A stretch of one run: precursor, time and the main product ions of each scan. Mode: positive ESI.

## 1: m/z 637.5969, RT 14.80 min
strong (>30%): 210.1851 227.2115
medium (5-30%): 200.1646 530.4897 547.5170 581.2430
weak (<5%): 119.0646 241.7566 250.7335 454.9767

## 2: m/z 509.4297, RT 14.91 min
strong (>30%): 154.0903 356.2745
medium (5-30%): 357.2214 478.3435 479.4735 491.4445
weak (<5%): 123.0907 449.2928 490.4496 492.4213

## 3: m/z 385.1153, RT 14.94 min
strong (>30%): 149.0447 163.0604 281.0509 297.0456 299.0612 385.1165
medium (5-30%): 147.0656
weak (<5%): 167.0553 181.0709 237.0792

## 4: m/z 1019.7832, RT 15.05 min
strong (>30%): 857.6194 959.2930 961.2307 981.3793 983.7333
medium (5-30%): 858.4957 934.3682 956.5072 984.6581 1001.5544

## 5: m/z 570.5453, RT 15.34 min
strong (>30%): 225.1431 272.2930
medium (5-30%): 121.0302 134.9981 149.0819 254.2798 328.3273 496.4785 514.2661 553.4762

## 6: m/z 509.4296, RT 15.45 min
strong (>30%): 154.0486 356.2075
medium (5-30%): 478.3152
weak (<5%): 122.9829 155.1810 357.2528 449.3452 450.4659 491.4064 492.4092

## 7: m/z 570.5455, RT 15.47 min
strong (>30%): 225.1199 272.2369
medium (5-30%): 123.0022 135.0362 149.0840 254.2650 271.2109 328.2328 496.4531 514.2998

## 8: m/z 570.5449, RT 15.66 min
strong (>30%): 225.1444 272.2881
medium (5-30%): 123.0825 135.0829 137.0187 149.0271 158.0996 254.2716 328.3149 496.4817

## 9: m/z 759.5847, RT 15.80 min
strong (>30%): 280.9894 570.4661 574.3993 635.4087 699.4111 700.5073 701.4756 741.9191 742.5773
medium (5-30%): 610.3414

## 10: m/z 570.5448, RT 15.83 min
strong (>30%): 225.2749 272.3107 570.5486
medium (5-30%): 121.1383 122.9745 135.0526 137.1484 254.3162 328.3615 496.5151

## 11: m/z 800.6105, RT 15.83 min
strong (>30%): 184.0730 617.4528
medium (5-30%): 146.9821 185.0768 570.5385 712.4877 713.4919
weak (<5%): 402.3119 567.5217 595.4684

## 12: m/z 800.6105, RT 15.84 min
strong (>30%): 741.4481
medium (5-30%): 183.9770 231.0668 510.5907 570.4783 617.4240 636.3829 646.4856 712.4681 713.4254

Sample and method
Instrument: LTQ Velos ETD
Preparation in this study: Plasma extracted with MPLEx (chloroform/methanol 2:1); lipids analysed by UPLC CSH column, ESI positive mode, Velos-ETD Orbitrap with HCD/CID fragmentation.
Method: LC-MS/MS lipidomics, positive mode
Run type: pooled QC
Dataset: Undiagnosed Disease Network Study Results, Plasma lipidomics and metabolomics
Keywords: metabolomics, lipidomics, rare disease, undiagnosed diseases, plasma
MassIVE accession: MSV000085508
